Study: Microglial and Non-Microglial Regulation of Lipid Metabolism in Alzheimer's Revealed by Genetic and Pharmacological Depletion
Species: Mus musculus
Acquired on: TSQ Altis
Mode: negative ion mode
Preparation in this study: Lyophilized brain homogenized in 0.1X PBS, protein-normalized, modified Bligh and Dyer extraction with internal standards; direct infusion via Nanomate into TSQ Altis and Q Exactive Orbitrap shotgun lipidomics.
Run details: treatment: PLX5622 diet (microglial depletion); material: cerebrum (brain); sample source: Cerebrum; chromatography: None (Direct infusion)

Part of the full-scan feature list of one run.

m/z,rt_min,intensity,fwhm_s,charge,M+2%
929.0,0.60,3.0e4,7,-,-
976.1,0.60,2.8e4,16,-,-
566.4,0.62,5.2e4,28,-,-
935.5,0.62,4.4e4,26,-,-
815.3,0.62,4.0e4,10,1,-
908.7,0.62,3.7e4,8,-,-
938.9,0.62,3.3e4,12,-,-
896.5,0.62,3.1e4,33,-,-
957.4,0.62,2.9e4,21,-,-
900.1,0.62,2.1e4,8,-,-
509.3,0.64,4.1e4,14,-,-
783.2,0.64,4.0e4,8,-,-
645.1,0.64,3.8e4,4,-,-
968.9,0.64,3.3e4,8,-,-
874.4,0.64,3.2e4,6,-,-
947.9,0.64,3.2e4,4,1,-
976.7,0.64,3.1e4,5,-,-
611.6,0.64,2.3e4,6,-,-
777.6,0.65,7.4e4,35,-,-
714.5,0.65,5.8e4,7,-,-
761.5,0.65,5.5e4,24,-,-
897.3,0.65,4.7e4,28,-,-
579.2,0.65,4.1e4,12,-,-
621.4,0.65,3.8e4,23,-,-
847.9,0.65,3.0e4,12,-,-
680.5,0.65,3.0e4,16,-,-
876.2,0.65,2.7e4,9,-,-
868.9,0.65,2.0e4,10,-,-
901.0,0.67,3.2e4,8,-,-
942.2,0.67,3.0e4,9,-,-
871.2,0.67,2.8e4,7,-,-
956.0,0.67,2.3e4,13,-,-
979.8,0.67,1.9e4,9,-,-
650.7,0.67,1.7e4,9,-,-
582.8,0.67,1.5e4,15,-,-
889.5,0.69,6.6e4,12,1,-
694.5,0.69,4.6e4,14,-,-
710.2,0.69,4.5e4,8,-,-
610.3,0.69,4.0e4,25,-,-
676.4,0.69,3.3e4,28,-,-
622.3,0.69,2.8e4,24,-,-
852.8,0.69,2.5e4,9,-,-
707.6,0.69,2.1e4,6,-,-
990.4,0.69,2.0e4,10,-,-
576.0,0.69,1.7e4,9,-,-
883.7,0.70,7.4e4,11,-,-
732.5,0.70,6.0e4,10,-,-
987.9,0.70,4.3e4,5,-,-
986.8,0.70,4.2e4,9,-,-
912.0,0.70,3.7e4,4,-,-
721.1,0.70,3.7e4,7,-,-
632.3,0.70,3.6e4,5,-,-
918.1,0.70,3.1e4,14,-,-
984.5,0.70,2.6e4,10,-,-
605.1,0.70,2.4e4,7,-,-
758.6,0.72,5.5e4,6,-,-
620.6,0.72,4.7e4,18,-,-
993.0,0.72,4.2e4,8,-,-
737.5,0.72,4.1e4,32,-,-
624.4,0.72,3.6e4,12,-,-
974.4,0.72,3.5e4,22,-,-
959.1,0.72,3.3e4,7,1,-
920.1,0.72,2.7e4,7,-,-
807.3,0.72,2.3e4,5,-,-
808.1,0.72,2.3e4,6,-,-
551.2,0.74,7.5e4,7,-,-
504.3,0.74,4.3e4,11,-,-
846.1,0.74,4.3e4,10,-,-
657.3,0.74,4.2e4,14,-,-
866.9,0.74,3.9e4,9,-,-
519.4,0.74,3.6e4,15,-,-
971.5,0.74,3.4e4,8,-,-
941.8,0.74,3.1e4,15,-,-
861.9,0.74,2.7e4,7,-,-
963.0,0.74,2.6e4,15,-,-
972.9,0.74,2.0e4,6,-,-
594.7,0.74,1.5e4,8,-,-
914.8,0.75,3.9e4,17,-,-
826.7,0.77,1.0e5,41,-,-
981.3,0.77,4.1e4,8,1,-
823.8,0.77,3.8e4,11,-,-
976.3,0.77,3.5e4,10,1,-
822.0,0.77,3.3e4,3,-,-
930.4,0.77,3.3e4,9,-,-
928.3,0.77,2.5e4,6,-,-
649.9,0.77,2.1e4,8,-,-
697.7,0.77,1.2e4,6,-,-
704.3,0.79,4.5e4,11,-,-
830.5,0.79,4.4e4,32,-,-
953.4,0.79,3.7e4,33,-,-
874.7,0.79,3.4e4,21,-,-
676.3,0.79,3.4e4,15,-,-
931.8,0.79,3.1e4,33,-,-
682.5,0.79,2.6e4,11,-,-
622.9,0.79,2.0e4,9,-,-
587.2,0.80,6.0e4,5,-,-
903.2,0.80,4.4e4,14,-,-
987.4,0.80,4.4e4,7,-,-
963.9,0.80,4.0e4,11,1,-
732.7,0.80,4.0e4,11,-,-
914.1,0.80,3.6e4,8,-,-
918.8,0.80,3.4e4,6,-,-
957.3,0.80,3.4e4,13,-,-
601.6,0.80,3.3e4,11,-,-
984.9,0.80,2.9e4,13,-,-
961.5,0.80,2.3e4,12,-,-
542.0,0.80,1.9e4,10,-,-
990.0,0.82,3.4e4,5,-,-
958.9,0.82,3.2e4,9,-,-
509.8,0.82,2.1e4,6,-,-
697.3,0.84,3.8e4,15,-,-
639.4,0.84,3.6e4,31,-,-
877.9,0.84,3.1e4,14,-,-
759.9,0.84,3.0e4,7,-,-
814.1,0.85,5.3e4,12,-,-
942.5,0.85,3.5e4,15,-,-
989.1,0.85,2.6e4,4,-,-
648.0,0.85,2.3e4,9,-,-
693.2,0.87,5.5e4,8,-,-
979.4,0.87,5.2e4,5,-,-
931.4,0.87,4.1e4,14,-,-
818.1,0.87,4.0e4,9,-,-
869.0,0.87,3.9e4,7,-,-
995.9,0.87,2.6e4,10,-,-
894.7,0.89,4.2e4,14,-,-
951.3,0.89,3.8e4,11,-,-
977.1,0.89,3.2e4,9,-,-
606.7,0.89,2.2e4,9,-,-
657.9,0.89,1.1e4,5,-,-
804.6,0.90,5.5e4,9,-,-
621.7,0.90,1.9e4,6,-,-
864.2,0.92,5.3e4,7,-,-
929.9,0.92,2.9e4,6,-,-
950.0,0.94,2.4e4,6,-,-
644.4,0.97,3.3e4,5,-,-
